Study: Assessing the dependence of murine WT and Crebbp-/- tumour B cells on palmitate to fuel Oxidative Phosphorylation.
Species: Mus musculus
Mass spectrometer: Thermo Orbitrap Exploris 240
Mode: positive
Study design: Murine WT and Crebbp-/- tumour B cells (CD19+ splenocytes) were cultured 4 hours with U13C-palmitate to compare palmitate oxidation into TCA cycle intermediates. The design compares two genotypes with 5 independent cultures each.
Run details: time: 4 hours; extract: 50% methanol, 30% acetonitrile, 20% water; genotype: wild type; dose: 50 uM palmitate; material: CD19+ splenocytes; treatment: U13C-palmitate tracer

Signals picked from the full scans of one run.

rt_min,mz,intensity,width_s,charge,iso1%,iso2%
15.16,801.314,2.9e5,11,-,-,-
15.16,717.332,2.9e5,9,-,-,-
15.16,539.847,2.6e5,9,-,-,-
15.16,771.785,2.1e5,9,-,-,-
15.16,72.759,2.0e5,12,-,-,-
15.16,644.341,1.9e5,6,2,59,-
15.16,550.838,1.8e5,7,-,-,-
15.16,645.812,1.8e5,11,-,-,-
15.16,603.821,1.8e5,11,-,-,-
15.16,88.979,1.7e5,8,-,-,-
15.16,613.340,1.6e5,9,2,38,-
15.16,678.816,1.5e5,11,-,-,-
15.16,748.332,1.5e5,7,2,58,-
15.16,731.754,1.3e5,6,-,-,-
15.16,896.287,1.3e5,10,-,-,-
15.16,82.090,1.2e5,9,-,-,-
15.16,865.287,1.2e5,10,-,-,-
15.16,186.957,1.2e5,11,-,-,-
15.16,666.323,1.0e5,6,-,-,-
15.16,251.944,9.6e4,6,-,-,-
15.16,79.725,9.2e4,11,-,-,-
15.16,77.644,8.9e4,11,-,-,-
15.16,466.844,6.8e4,9,-,-,-
15.16,70.755,6.4e4,9,-,-,-
15.16,80.869,6.2e4,8,-,-,-
15.18,760.794,9.4e5,11,-,-,-
15.18,782.776,8.0e5,10,1,10,8
15.18,864.786,6.1e5,7,-,-,-
15.18,747.831,5.4e5,10,1,16,-
15.18,320.905,4.8e5,11,-,-,-
15.18,420.867,4.5e5,11,-,-,-
15.18,581.838,4.0e5,9,-,-,-
15.18,559.856,3.3e5,9,-,-,-
15.18,79.648,2.6e5,11,-,-,-
15.18,728.323,2.6e5,12,-,-,-
15.18,739.314,2.5e5,5,2,125,-
15.18,854.296,2.5e5,8,2,87,-
15.18,742.758,2.3e5,12,-,-,-
15.18,102.974,2.1e5,7,-,-,-
15.18,729.794,2.0e5,9,-,-,-
15.18,166.975,1.9e5,16,-,-,-
15.18,875.776,1.9e5,11,-,-,-
15.18,781.305,1.8e5,11,2,77,-
15.18,594.834,1.8e5,7,-,-,-
15.18,497.856,1.7e5,8,-,-,-
15.18,75.201,1.4e5,11,-,-,-
15.18,832.315,1.3e5,12,2,81,-
15.18,855.767,1.3e5,13,-,-,-
15.18,85.221,1.3e5,8,-,-,-
15.18,874.305,1.2e5,13,-,-,-
15.18,591.358,8.7e4,10,-,-,-
15.18,98.311,8.5e4,12,-,-,-
15.18,85.220,8.1e4,10,-,-,-
15.18,104.992,7.1e4,8,-,-,-
15.18,100.721,6.0e4,11,-,-,-
15.18,175.133,5.6e4,13,-,-,-
15.20,811.804,9.4e5,11,1,18,-
15.20,442.901,7.3e5,13,-,-,-
15.20,612.839,5.6e5,9,-,-,-
15.20,665.821,5.5e5,10,-,-,-
15.20,873.804,4.2e5,9,-,-,-
15.20,764.740,3.6e5,13,-,-,-
15.20,621.857,3.6e5,10,-,-,-
15.20,168.942,3.2e5,13,-,-,-
15.20,812.305,3.1e5,10,2,55,-
15.20,354.896,3.1e5,11,-,-,-
15.20,826.740,3.1e5,9,-,-,-
15.20,687.802,2.2e5,8,-,-,-
15.20,802.785,2.0e5,14,-,-,-
15.20,528.856,1.8e5,16,-,-,-
15.20,488.844,1.6e5,7,-,-,-
15.20,317.916,1.6e5,11,-,-,-
15.20,77.206,1.6e5,10,-,-,-
15.20,697.323,1.6e5,8,2,77,-
15.20,561.829,1.5e5,16,-,-,-
15.20,203.085,1.3e5,20,-,-,-
15.20,605.793,1.3e5,7,-,-,-
15.20,86.537,7.9e4,13,-,-,-
15.20,530.841,7.5e4,7,-,-,-
15.20,91.422,6.7e4,11,-,-,-
15.20,85.535,4.5e4,7,-,-,-
15.21,212.033,8.5e5,14,-,-,-
15.21,663.848,4.4e5,12,-,-,-
15.21,404.887,4.1e5,12,-,-,-
15.21,675.341,2.1e5,10,-,-,-
15.21,823.296,1.8e5,12,2,160,-
15.21,866.758,1.6e5,12,-,-,-
15.21,122.058,1.3e5,18,-,-,-
15.21,656.802,1.3e5,14,-,-,-
15.21,659.778,1.2e5,10,-,-,-
15.21,213.094,7.5e4,9,-,-,-
15.21,173.078,7.4e4,17,-,-,-
15.21,178.123,6.4e4,155,-,-,-
15.21,168.976,6.3e4,5,-,-,-
15.21,142.948,6.2e4,14,-,-,-
15.21,109.076,5.9e4,31,-,-,-
15.23,106.972,4.6e5,16,-,-,-
15.23,865.788,1.0e5,11,-,-,-
15.23,209.972,9.6e4,4,-,-,-
15.23,216.066,6.8e4,14,-,-,-
